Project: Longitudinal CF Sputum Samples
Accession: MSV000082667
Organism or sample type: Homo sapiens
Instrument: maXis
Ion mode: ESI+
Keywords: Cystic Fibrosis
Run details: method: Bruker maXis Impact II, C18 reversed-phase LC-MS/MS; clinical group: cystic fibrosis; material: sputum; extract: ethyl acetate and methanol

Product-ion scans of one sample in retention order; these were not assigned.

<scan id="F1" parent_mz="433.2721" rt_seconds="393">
<moz>116.010 144.013 162.017 226.251 227.255 241.195 267.215 284.239 285.241 286.229 295.207 330.238 370.240 387.264</moz>
<y>22.0 9.3 21.0 16.7 8.6 18.4 13.7 100.0 8.6 8.4 7.6 7.6 7.1 20.4</y>
</scan>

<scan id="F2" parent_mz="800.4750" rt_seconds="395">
<moz>184.070 208.000 282.275 283.288 300.284 348.216 361.274 363.291 459.267 496.337 506.366 518.320 536.405 637.762</moz>
<y>100.0 12.7 77.2 12.9 14.1 10.2 9.9 13.3 11.7 12.2 9.6 10.1 9.7 9.7</y>
</scan>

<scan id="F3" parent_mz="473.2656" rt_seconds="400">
<moz>83.044 120.962 145.993 183.107 194.998 269.018 281.167 301.099 302.088 313.271 353.253 415.211 433.233 434.231</moz>
<y>8.4 7.9 8.5 8.9 6.7 6.7 7.6 9.3 6.6 27.8 6.6 7.4 100.0 17.0</y>
</scan>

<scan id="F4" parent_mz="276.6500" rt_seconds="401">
<moz>104.101 112.985 124.996 149.010 154.936 162.941 172.949 184.070 185.077 190.959 200.998 210.963 216.976 228.976</moz>
<y>81.4 41.5 19.1 21.8 16.9 17.4 18.0 100.0 14.6 13.1 19.6 21.4 53.0 24.1</y>
</scan>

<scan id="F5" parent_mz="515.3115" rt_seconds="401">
<moz>86.093 104.102 146.978 184.069 240.097 313.272 459.247 460.249 478.326 479.332 485.774 486.278 496.273 515.312</moz>
<y>2.6 44.5 3.4 2.9 2.2 8.9 100.0 12.6 11.4 2.1 9.2 3.6 2.1 21.7</y>
</scan>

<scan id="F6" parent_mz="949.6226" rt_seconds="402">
<moz>104.104 184.073 496.339 497.337 498.348 518.317 519.318 534.288</moz>
<y>4.5 4.9 100.0 24.8 5.0 15.0 4.8 3.0</y>
</scan>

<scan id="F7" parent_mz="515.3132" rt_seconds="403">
<moz>104.102 146.978 184.070 313.270 459.249 460.245 478.263 478.329 479.328 485.771 486.288 486.783 497.338 515.316</moz>
<y>22.5 4.1 3.0 6.6 100.0 6.3 4.4 6.7 2.5 5.2 3.0 2.2 3.4 11.2</y>
</scan>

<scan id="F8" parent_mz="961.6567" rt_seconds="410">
<moz>104.102 339.288 340.290 419.254 462.296 463.306 480.306 481.314 482.309 482.359 483.362 484.375 522.354 523.358</moz>
<y>5.0 24.2 3.4 4.4 10.8 3.0 57.4 22.2 5.1 100.0 31.9 3.0 27.3 6.6</y>
</scan>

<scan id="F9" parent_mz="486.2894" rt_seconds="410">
<moz>86.093 98.980 104.101 105.104 124.995 126.000 126.999 155.008 184.070 185.073 313.271 314.275 483.362 484.368</moz>
<y>8.0 18.4 87.6 23.5 26.5 7.4 7.6 10.3 100.0 45.2 50.1 7.3 42.2 12.1</y>
</scan>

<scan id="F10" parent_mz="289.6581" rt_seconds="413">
<moz>104.103 112.986 124.993 130.995 181.031 184.071 188.923 190.959 192.955 210.963 216.976 228.978 240.095 252.954</moz>
<y>20.0 31.7 26.2 25.6 17.3 100.0 16.7 25.0 16.0 26.9 21.7 32.2 18.1 17.8</y>
</scan>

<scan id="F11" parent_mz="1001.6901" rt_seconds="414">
<moz>104.103 292.099 339.307 480.346 481.344 481.383 482.365 522.352 523.362 544.340 606.542 634.262 679.344 988.857</moz>
<y>11.1 11.6 14.0 42.5 13.0 12.9 9.7 100.0 49.7 16.3 9.6 10.6 12.4 9.1</y>
</scan>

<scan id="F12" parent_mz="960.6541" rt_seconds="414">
<moz>104.101 184.076 223.161 374.250 438.297 460.864 480.343 481.340 482.352 502.336 522.356 523.357 524.364 718.337</moz>
<y>28.6 15.9 11.9 9.2 17.7 8.8 63.8 19.3 30.3 9.8 100.0 16.8 9.6 9.4</y>
</scan>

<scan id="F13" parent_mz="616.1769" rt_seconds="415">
<moz>178.994 195.090 207.094 249.146 252.265 323.185 361.159 421.228 509.427 557.158 558.157 575.324 609.291 616.172</moz>
<y>6.2 6.0 6.6 5.5 7.2 6.2 5.7 6.2 5.9 31.0 16.7 6.5 6.8 100.0</y>
</scan>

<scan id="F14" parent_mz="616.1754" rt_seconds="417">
<moz>123.039 223.134 341.296 342.300 344.321 355.173 426.053 526.243 555.174 557.154 558.158 559.166 614.176 616.180</moz>
<y>8.6 6.8 16.7 11.7 7.0 7.3 6.9 7.8 8.7 21.3 16.4 10.2 10.4 100.0</y>
</scan>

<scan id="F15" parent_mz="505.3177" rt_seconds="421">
<moz>104.102 124.995 184.070 291.267 365.306 366.306</moz>
<y>100.0 5.6 46.5 2.2 23.6 4.6</y>
</scan>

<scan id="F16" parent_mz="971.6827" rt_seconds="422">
<moz>104.101 264.265 464.310 506.336 507.363 508.287 508.375 509.377 510.361 511.363 612.610 630.614 631.619 954.724</moz>
<y>7.3 13.4 32.1 10.2 7.0 11.1 100.0 32.7 22.0 9.0 4.8 15.6 12.1 4.9</y>
</scan>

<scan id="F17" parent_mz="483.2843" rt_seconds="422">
<moz>104.104 121.105 176.990 184.072 314.274 339.283 340.290 341.292 379.210 425.240 443.252 465.224 477.230 480.340</moz>
<y>13.3 9.1 17.0 28.4 11.7 28.0 21.4 7.7 9.0 7.2 100.0 8.2 9.4 7.4</y>
</scan>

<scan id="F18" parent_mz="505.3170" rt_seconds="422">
<moz>86.093 93.068 104.102 105.104 109.098 124.996 181.023 184.070 185.069 240.096 291.265 334.313 365.303 366.305</moz>
<y>3.9 2.3 100.0 4.6 3.6 2.7 13.7 60.1 5.2 21.0 4.3 2.5 22.2 3.4</y>
</scan>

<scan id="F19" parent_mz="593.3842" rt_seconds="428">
<moz>130.082 172.074 200.138 211.203 260.189 268.224 319.132 382.269 450.339 467.353 495.352 544.346 545.302 545.346</moz>
<y>19.4 21.6 50.8 25.7 20.6 84.2 30.2 100.0 30.9 51.4 18.3 62.5 18.2 46.5</y>
</scan>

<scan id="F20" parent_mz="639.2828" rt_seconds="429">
<moz>184.074 339.296 341.302 353.025 391.022 392.038 409.041 459.221 469.227 477.217 495.243 549.748 593.811 639.282</moz>
<y>8.4 7.6 7.6 10.2 12.9 7.2 7.6 13.1 8.5 11.5 21.5 14.0 7.0 100.0</y>
</scan>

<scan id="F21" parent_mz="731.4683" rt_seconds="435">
<moz>86.090 184.071 237.122 268.225 339.288 340.297 382.268 383.275 450.326 467.357 495.347 496.357 591.559 728.460</moz>
<y>9.9 100.0 11.4 41.6 34.8 9.6 66.2 12.2 10.2 29.2 23.7 8.2 6.9 8.7</y>
</scan>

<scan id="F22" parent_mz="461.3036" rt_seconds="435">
<moz>95.080 144.007 162.018 254.280 261.908 269.225 273.159 292.299 312.271 313.273 340.270 358.273 398.268 415.293</moz>
<y>6.7 12.6 17.7 22.6 7.7 11.9 8.6 10.5 100.0 18.0 7.0 7.5 16.8 16.9</y>
</scan>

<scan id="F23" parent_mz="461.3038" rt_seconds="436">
<moz>116.015 144.007 162.016 172.949 190.960 213.002 254.281 269.223 295.243 312.270 313.271 398.274 415.289 416.298</moz>
<y>18.3 19.0 9.2 10.1 7.0 7.1 21.6 15.4 10.6 100.0 35.7 26.7 10.8 8.1</y>
</scan>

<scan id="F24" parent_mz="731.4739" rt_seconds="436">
<moz>86.090 124.990 177.110 184.069 268.225 337.274 339.287 340.289 341.291 382.269 390.276 547.334 591.569 728.470</moz>
<y>7.3 5.6 5.2 100.0 5.5 7.0 54.2 12.2 5.2 24.2 9.5 5.0 6.5 6.4</y>
</scan>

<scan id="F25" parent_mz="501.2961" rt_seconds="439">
<moz>164.005 341.302 342.314 364.965 443.251 461.263 462.274 477.223 495.237</moz>
<y>2.1 14.5 3.6 2.5 11.3 100.0 4.5 6.6 4.9</y>
</scan>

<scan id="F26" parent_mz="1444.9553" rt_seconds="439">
<moz>341.300 464.311 482.322 483.327 484.337 963.640 964.640 965.641</moz>
<y>2.1 4.0 100.0 22.2 3.0 44.7 22.3 5.4</y>
</scan>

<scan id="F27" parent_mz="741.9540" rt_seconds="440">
<moz>184.071 308.114 319.225 341.303 421.277 464.309 482.321 483.328 504.306 603.538 604.532 605.549 611.810 643.270</moz>
<y>26.3 5.4 5.5 37.3 7.0 17.7 100.0 23.5 13.0 31.2 10.2 34.4 5.4 6.0</y>
</scan>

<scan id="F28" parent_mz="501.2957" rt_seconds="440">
<moz>120.958 164.004 182.016 308.936 341.302 361.270 364.965 381.299 443.251 461.262 461.325 462.263 477.230 495.231</moz>
<y>2.4 2.5 2.1 2.7 18.2 4.2 2.6 3.6 12.5 100.0 3.3 13.3 4.1 5.1</y>
</scan>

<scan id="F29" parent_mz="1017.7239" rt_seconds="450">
<moz>104.101 184.073 338.272 488.315 490.321 532.380 548.297 550.387 551.382 552.391 572.369 630.609 835.678 864.767</moz>
<y>18.0 11.4 4.7 10.2 7.2 6.2 22.8 100.0 43.4 16.2 4.4 7.9 4.9 4.8</y>
</scan>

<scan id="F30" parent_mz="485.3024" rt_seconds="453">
<moz>145.992 176.990 294.316 312.324 313.322 341.304 342.303 364.970 427.260 445.267 446.267 461.230 479.244 480.252</moz>
<y>4.0 5.7 12.2 5.0 4.1 6.2 4.0 5.3 8.8 100.0 5.7 8.4 9.0 4.7</y>
</scan>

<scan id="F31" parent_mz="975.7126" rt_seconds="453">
<moz>104.100 264.267 294.317 466.326 467.333 508.375 509.376 510.286 510.390 511.293 511.393 512.389 630.618 631.622</moz>
<y>3.5 4.7 3.0 43.8 10.2 5.3 3.4 10.2 100.0 2.8 30.1 3.3 7.9 3.3</y>
</scan>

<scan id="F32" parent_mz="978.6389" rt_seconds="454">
<moz>104.102 294.309 312.329 423.281 448.321 466.328 467.332 508.376 509.379 510.294 510.389 511.396 512.395 632.625</moz>
<y>3.4 3.2 6.0 3.9 6.7 100.0 15.9 8.6 8.5 6.8 90.8 28.7 6.2 3.5</y>
</scan>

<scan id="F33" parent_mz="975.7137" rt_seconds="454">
<moz>104.103 264.267 448.316 466.328 467.329 508.375 509.378 510.293 510.389 511.391 630.617 631.622 954.724 955.733</moz>
<y>5.2 8.4 4.8 65.6 10.7 61.2 14.8 9.5 100.0 28.0 17.5 10.2 8.6 8.0</y>
</scan>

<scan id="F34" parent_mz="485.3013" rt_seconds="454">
<moz>176.987 228.180 228.980 246.986 294.313 341.303 342.308 365.303 427.253 445.267 446.270 460.910 461.232 479.243</moz>
<y>15.7 4.6 5.3 3.1 5.1 10.9 3.7 4.6 4.6 100.0 3.9 3.5 8.3 3.4</y>
</scan>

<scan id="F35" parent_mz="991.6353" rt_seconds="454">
<moz>155.007 184.076 294.312 341.302 342.313 421.270 466.330 467.335 468.343 510.400 524.368 526.311 530.349 533.370</moz>
<y>7.2 4.8 4.3 11.1 5.6 6.1 100.0 33.7 11.0 5.2 20.5 4.9 9.6 8.4</y>
</scan>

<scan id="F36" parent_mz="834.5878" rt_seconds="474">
<moz>184.070 219.142 339.303 361.276 575.501 577.531 627.536 651.545 652.601 653.546 776.593 777.577 832.614 834.580</moz>
<y>100.0 5.3 5.0 13.4 8.3 5.9 6.1 7.8 6.0 8.0 8.7 7.5 5.5 9.5</y>
</scan>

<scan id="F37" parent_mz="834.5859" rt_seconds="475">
<moz>184.071 185.071 361.274 575.510 577.520 651.528 652.534 652.602 653.551 676.444 716.426 774.580 776.591 834.588</moz>
<y>100.0 5.0 4.3 4.8 4.6 5.7 4.3 8.7 12.1 4.5 5.6 5.5 13.7 8.4</y>
</scan>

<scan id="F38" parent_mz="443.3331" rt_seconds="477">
<moz>111.103 121.099 123.111 182.984 185.002 195.971 200.016 213.983 216.974 281.098 317.133 333.061 341.262 443.332</moz>
<y>10.2 8.1 7.5 8.1 7.2 9.1 14.5 9.3 8.5 8.4 8.1 9.2 7.8 100.0</y>
</scan>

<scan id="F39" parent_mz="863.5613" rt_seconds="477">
<moz>109.095 184.071 204.085 264.266 337.268 456.238 520.502 601.510 603.532 604.535 605.549 606.549 661.525 679.578</moz>
<y>9.3 52.6 9.6 10.7 9.5 9.9 11.2 13.4 100.0 36.5 55.9 9.0 8.8 10.0</y>
</scan>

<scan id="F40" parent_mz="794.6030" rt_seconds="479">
<moz>95.082 184.070 185.075 186.078 339.287 341.306 605.548 606.550 607.557 794.599</moz>
<y>3.2 100.0 4.3 2.6 3.2 2.2 14.5 14.4 3.9 5.6</y>
</scan>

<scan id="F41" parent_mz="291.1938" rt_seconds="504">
<moz>91.049 103.048 105.064 110.064 117.986 118.036 118.084 121.095 133.061 134.062 137.036 161.056 162.060 261.098</moz>
<y>3.9 6.9 3.8 5.7 3.9 19.7 4.2 4.4 100.0 8.7 4.4 68.8 13.2 3.5</y>
</scan>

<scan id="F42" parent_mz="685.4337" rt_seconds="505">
<moz>79.048 95.078 184.074 203.177 217.045 249.106 327.211 479.363 503.413 557.342 627.390 665.468 683.920 685.434</moz>
<y>5.9 7.8 10.0 6.1 6.0 5.1 6.2 4.8 6.8 5.3 8.9 7.6 6.0 100.0</y>
</scan>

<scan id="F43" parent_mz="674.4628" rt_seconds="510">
<moz>184.070 267.120 268.129 323.184 324.187 379.242 415.179 416.178 433.187 472.240 489.241 490.247 527.301 528.309</moz>
<y>31.3 85.4 18.0 100.0 14.7 18.8 29.0 19.9 29.0 18.4 14.2 12.0 20.9 15.7</y>
</scan>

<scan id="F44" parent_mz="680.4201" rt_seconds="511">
<moz>181.077 184.071 439.201 495.268 495.408 496.275 496.403 551.323 552.336 607.389 608.385 663.452 664.446 680.423</moz>
<y>5.8 100.0 5.7 25.2 17.8 8.4 6.6 45.2 20.4 32.4 11.9 37.7 6.5 41.3</y>
</scan>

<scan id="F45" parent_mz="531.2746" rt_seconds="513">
<moz>104.102 119.079 119.105 135.084 179.094 189.123 249.127 283.259 312.082 345.129 377.062 409.196 422.277 486.386</moz>
<y>19.2 100.0 25.0 29.1 36.2 21.5 32.9 20.1 23.4 24.8 20.1 27.0 26.5 21.8</y>
</scan>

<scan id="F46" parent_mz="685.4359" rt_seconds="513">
<moz>104.108 130.069 177.098 184.072 205.121 210.115 215.074 305.326 341.300 385.142 495.279 513.231 665.459 685.434</moz>
<y>4.2 4.7 3.7 8.9 5.8 4.5 4.1 4.4 4.3 3.7 4.7 4.5 5.3 100.0</y>
</scan>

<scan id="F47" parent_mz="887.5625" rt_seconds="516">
<moz>184.071 269.220 283.016 324.998 341.302 342.312 361.273 605.547 627.534 628.539 629.551 630.556 885.549 887.566</moz>
<y>57.8 8.1 28.4 9.2 37.0 8.4 11.0 8.3 100.0 48.6 59.3 20.9 18.0 14.9</y>
</scan>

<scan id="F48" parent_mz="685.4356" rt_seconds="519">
<moz>169.192 184.072 202.169 242.098 257.126 361.206 441.205 477.359 497.402 552.337 553.342 609.378 610.395 685.440</moz>
<y>7.5 39.7 8.5 9.2 8.8 9.2 8.2 8.2 7.5 7.9 9.1 8.2 11.1 100.0</y>
</scan>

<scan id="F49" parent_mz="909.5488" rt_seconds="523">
<moz>184.071 184.100 204.085 283.017 284.016 341.302 367.311 628.534 629.546 629.660 630.546 649.517 907.722 909.561</moz>
<y>65.9 9.4 12.4 100.0 9.8 12.0 10.6 16.0 27.8 9.8 22.5 14.4 13.0 30.4</y>
</scan>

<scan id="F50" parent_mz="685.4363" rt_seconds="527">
<moz>184.077 219.132 245.131 252.949 265.256 321.285 337.268 369.346 383.332 498.303 503.404 609.387 627.393 685.432</moz>
<y>12.5 4.7 4.9 5.2 6.6 5.0 5.0 8.5 6.3 4.6 6.9 5.8 6.3 100.0</y>
</scan>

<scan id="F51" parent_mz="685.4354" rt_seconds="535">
<moz>184.071 197.079 201.171 317.204 496.269 497.273 498.272 552.328 553.338 608.395 609.399 610.389 665.465 685.436</moz>
<y>2.5 1.3 1.1 1.9 2.3 1.8 1.8 2.5 3.8 3.0 2.5 1.7 3.5 100.0</y>
</scan>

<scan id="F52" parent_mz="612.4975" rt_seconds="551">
<moz>117.087 123.115 126.050 133.080 187.079 248.240 262.252 281.262 299.084 315.048 363.345 368.348 394.365 610.559</moz>
<y>10.9 17.0 8.6 15.8 13.2 9.4 25.0 7.9 8.1 9.7 7.6 100.0 7.7 7.6</y>
</scan>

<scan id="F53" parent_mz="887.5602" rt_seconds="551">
<moz>133.096 184.072 185.069 189.163 283.015 287.228 289.252 312.226 341.300 627.529 628.540 629.552 630.552 885.538</moz>
<y>9.1 65.3 10.7 10.7 29.9 11.4 9.5 13.1 30.4 100.0 23.1 32.6 21.9 11.5</y>
</scan>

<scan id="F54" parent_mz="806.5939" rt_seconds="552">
<moz>86.091 146.978 184.071 185.071 207.998 337.269 361.269 603.545 625.513 627.471 747.500 749.504 750.512 751.520</moz>
<y>4.9 15.4 100.0 5.9 5.0 4.4 9.5 7.5 19.8 4.3 5.8 14.1 6.4 5.6</y>
</scan>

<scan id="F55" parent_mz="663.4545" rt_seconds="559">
<moz>140.081 184.071 184.104 185.085 272.975 439.203 495.266 496.265 497.268 497.295 551.329 552.334 607.390 608.394</moz>
<y>2.2 100.0 2.6 2.3 2.5 7.9 23.4 6.3 2.5 2.3 23.3 10.5 8.7 6.0</y>
</scan>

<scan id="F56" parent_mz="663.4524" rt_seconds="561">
<moz>98.995 184.069 185.067 407.190 439.207 440.198 495.267 496.269 523.470 551.330 552.339 607.382 607.429 608.390</moz>
<y>2.1 100.0 3.5 2.3 4.6 2.3 17.1 6.9 2.0 24.1 7.0 5.1 3.9 7.2</y>
</scan>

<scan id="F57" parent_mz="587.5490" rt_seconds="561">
<moz>86.091 104.102 113.053 124.994 138.076 165.088 181.022 184.067 209.152 240.094 240.140 293.180 486.426 587.554</moz>
<y>12.6 32.6 12.3 25.5 8.2 7.7 20.9 56.1 8.5 31.5 8.9 8.8 8.2 100.0</y>
</scan>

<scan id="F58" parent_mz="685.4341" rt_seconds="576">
<moz>86.088 119.075 147.046 149.126 168.046 184.074 246.234 317.221 494.397 497.275 552.331 609.399 665.465 685.432</moz>
<y>3.5 3.8 3.7 3.0 3.3 7.1 3.8 3.6 4.2 6.2 5.5 7.6 4.9 100.0</y>
</scan>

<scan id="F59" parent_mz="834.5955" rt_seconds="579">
<moz>184.071 185.070 236.236 264.268 265.273 474.466 492.477 493.482 649.511 651.538 774.514 816.587 832.581 834.601</moz>
<y>100.0 11.3 36.6 32.4 9.2 16.3 83.6 27.4 11.2 9.6 9.6 18.3 16.4 12.0</y>
</scan>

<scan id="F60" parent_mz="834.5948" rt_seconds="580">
<moz>184.071 185.074 236.234 264.264 492.477 493.481 649.510 650.520 651.533 773.512 774.512 816.583 832.578 834.602</moz>
<y>100.0 14.7 17.6 19.3 72.8 19.4 17.7 11.3 15.8 15.5 12.2 13.2 27.9 21.9</y>
</scan>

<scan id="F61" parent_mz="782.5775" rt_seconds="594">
<moz>146.977 184.071 185.074 337.274 361.272 389.307 577.526 599.501 600.502 639.566 641.589 723.506 724.499 780.564</moz>
<y>3.5 100.0 3.8 2.6 9.4 2.3 2.2 4.9 2.2 5.1 3.2 4.2 3.4 2.2</y>
</scan>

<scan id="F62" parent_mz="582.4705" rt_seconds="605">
<moz>123.113 128.106 131.078 137.126 277.109 281.287 282.273 299.294 311.295 312.294 368.352 369.354 394.371 582.471</moz>
<y>8.5 7.0 4.8 5.2 4.6 4.6 16.0 5.9 20.6 5.5 100.0 31.7 7.7 10.1</y>
</scan>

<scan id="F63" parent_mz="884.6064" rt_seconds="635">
<moz>184.075 219.122 221.110 827.547 880.728 884.603</moz>
<y>11.6 6.3 4.5 5.9 8.3 100.0</y>
</scan>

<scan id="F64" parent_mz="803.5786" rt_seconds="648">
<moz>86.092 184.071 342.307 365.986 446.334 461.265 463.277 478.332 496.340 616.452 724.519 745.502 800.665 801.512</moz>
<y>11.0 100.0 7.7 10.6 6.5 10.2 8.7 7.9 7.3 7.7 6.7 11.9 7.9 7.8</y>
</scan>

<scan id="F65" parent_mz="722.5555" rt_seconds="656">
<moz>96.086 124.992 184.071 185.074 186.075 287.693 361.269 364.261 540.472 541.477 664.464 665.485 681.482 722.556</moz>
<y>3.7 3.2 31.7 3.3 3.8 3.7 5.4 3.1 9.0 4.6 9.5 3.7 3.3 100.0</y>
</scan>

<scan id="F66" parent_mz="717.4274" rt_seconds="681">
<moz>137.089 184.070 193.155 209.137 253.098 279.270 292.154 293.295 337.273 383.328 497.289 498.284 529.320 577.507</moz>
<y>5.3 100.0 5.9 6.8 4.5 4.4 5.9 8.5 4.9 6.4 12.5 7.3 4.5 12.1</y>
</scan>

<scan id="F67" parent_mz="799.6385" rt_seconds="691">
<moz>161.128 184.070 194.999 507.351 541.388 568.888 591.583 736.517 757.516 758.537 796.509 796.589 797.540 797.613</moz>
<y>9.8 100.0 15.5 6.2 6.2 6.6 8.4 8.0 8.4 6.6 8.1 6.1 9.6 6.3</y>
</scan>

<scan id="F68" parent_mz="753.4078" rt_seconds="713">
<moz>184.073 337.279 339.291 361.277 389.305 611.550 697.493 709.382 710.387 710.509 711.380 712.387 713.382 750.544</moz>
<y>7.8 5.8 6.4 4.7 8.3 7.5 6.1 100.0 74.9 5.5 88.7 28.8 7.4 4.9</y>
</scan>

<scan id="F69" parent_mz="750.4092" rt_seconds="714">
<moz>120.961 164.008 184.072 185.073 307.295 389.306 707.512 709.382 709.518 710.387 711.381 712.379 713.376</moz>
<y>2.7 3.9 39.1 2.7 2.4 2.7 4.5 100.0 2.8 49.0 60.3 16.9 2.4</y>
</scan>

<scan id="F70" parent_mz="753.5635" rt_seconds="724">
<moz>184.071 389.304 390.317 391.319 573.488 613.567 707.489 708.513 709.381 709.525 710.384 711.386 712.391 750.539</moz>
<y>22.1 21.8 9.7 8.0 10.7 8.5 14.5 9.1 100.0 9.6 63.6 94.3 39.9 12.1</y>
</scan>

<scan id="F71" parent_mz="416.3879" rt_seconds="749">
<moz>105.065 113.054 122.095 127.110 138.087 150.088 151.095 165.043 177.163 192.137 246.197 263.156 371.252 416.387</moz>
<y>4.0 4.7 13.6 5.0 5.2 33.5 25.0 3.5 4.9 5.1 5.1 3.7 5.6 100.0</y>
</scan>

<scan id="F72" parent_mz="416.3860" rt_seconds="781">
<moz>81.065 122.092 123.111 150.088 151.093 158.089 162.100 164.102 199.140 234.190 248.167 313.197 416.388</moz>
<y>2.4 3.8 3.1 22.6 7.8 2.4 2.2 2.7 1.8 1.5 1.9 2.3 100.0</y>
</scan>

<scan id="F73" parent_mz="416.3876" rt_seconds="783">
<moz>105.069 122.093 135.036 146.088 150.086 151.093 164.102 170.085 197.080 220.163 271.116 282.118 313.201 416.388</moz>
<y>2.9 4.1 2.5 2.3 22.6 10.6 3.4 2.8 2.7 2.6 2.8 2.9 3.7 100.0</y>
</scan>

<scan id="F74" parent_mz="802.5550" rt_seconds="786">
<moz>120.961 123.039 146.977 164.007 184.069 186.099 266.246 317.242 501.281 597.477 661.549 743.432 797.973 802.546</moz>
<y>10.4 11.1 15.7 16.7 100.0 12.0 10.0 8.2 8.3 9.5 10.6 8.6 10.4 14.9</y>
</scan>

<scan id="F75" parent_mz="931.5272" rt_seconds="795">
<moz>184.070 283.019 286.987 293.204 305.001 653.544 653.580 655.564 656.565 784.574 912.448 927.629 929.521 931.519</moz>
<y>25.0 8.9 40.7 8.3 7.4 10.7 12.8 26.2 9.9 8.7 7.1 8.2 8.7 100.0</y>
</scan>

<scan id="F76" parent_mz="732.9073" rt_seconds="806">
<moz>184.070 337.268 338.284 339.287 340.291 341.300 392.293 589.551 590.555 591.571 632.353 709.512 728.654 732.909</moz>
<y>100.0 13.2 9.9 21.1 11.2 13.5 9.1 15.3 7.0 11.7 5.6 5.6 6.2 60.4</y>
</scan>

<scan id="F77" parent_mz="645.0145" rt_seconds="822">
<moz>185.163 234.978 287.133 435.157 470.083 473.766 488.771 492.761 526.340 589.758 595.210 602.355 622.034 645.018</moz>
<y>59.2 57.8 77.5 74.8 60.5 51.0 68.0 98.6 55.8 100.0 55.1 54.4 59.2 54.4</y>
</scan>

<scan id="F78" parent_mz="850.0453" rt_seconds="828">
<moz>162.058 233.070 301.933 461.478 592.610 613.721 639.710 701.869 702.053 716.553 740.601 808.001 809.009 850.038</moz>
<y>7.0 6.5 7.9 9.1 7.0 9.6 6.9 6.9 7.4 8.4 8.7 100.0 16.6 7.6</y>
</scan>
